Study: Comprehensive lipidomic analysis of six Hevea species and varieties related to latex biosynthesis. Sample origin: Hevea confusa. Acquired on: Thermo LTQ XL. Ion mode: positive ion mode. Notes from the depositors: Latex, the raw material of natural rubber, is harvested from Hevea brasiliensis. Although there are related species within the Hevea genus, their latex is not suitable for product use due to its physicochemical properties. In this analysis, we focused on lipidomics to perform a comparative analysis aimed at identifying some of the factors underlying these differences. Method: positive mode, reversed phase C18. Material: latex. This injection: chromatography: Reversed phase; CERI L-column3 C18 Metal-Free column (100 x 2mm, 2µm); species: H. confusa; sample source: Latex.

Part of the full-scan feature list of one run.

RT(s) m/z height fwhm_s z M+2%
98 1129.9 6.2e3 83 - -
98 221.1 4.7e3 47 - -
100 202.1 2.0e3 5 - -
104 786.5 3.5e3 6 - -
105 755.5 3.5e3 5 - -
106 221.1 4.0e3 8 - -
106 416.0 1.7e3 6 - -
109 341.1 3.8e3 20 - -
109 698.4 1.9e3 8 - -
109 503.1 3.9e3 38 - -
118 341.1 3.4e3 9 - -
118 201.7 1.5e3 6 - -
120 503.1 2.8e3 14 - -
123 299.1 5.6e3 89 - -
123 429.1 4.7e3 31 - -
124 341.1 2.8e3 9 - -
125 359.0 4.6e3 23 - -
126 850.5 8.1e3 27 - -
127 221.1 4.5e3 23 - -
127 882.6 2.9e3 10 - -
130 851.5 4.5e3 22 - -
131 1146.6 2.7e3 22 - -
132 503.1 3.3e3 7 - -
134 281.1 2.5e3 9 - -
134 341.1 3.1e3 13 - -
140 503.1 4.0e3 64 - -
141 1181.1 1.7e3 4 - -
144 503.1 6.4e3 13 - -
144 341.1 3.5e3 9 - -
144 1146.6 2.2e3 12 - -
146 429.1 3.7e3 10 - -
148 223.1 2.6e3 27 - -
153 617.4 7.1e3 8 - -
153 581.4 4.0e3 6 - -
155 219.2 2.1e3 13 - -
155 341.1 3.0e3 3 - -
158 1146.6 2.2e3 19 - -
160 415.2 6.8e3 3 - -
164 341.1 4.2e3 13 - -
171 432.2 7.9e3 8 - -
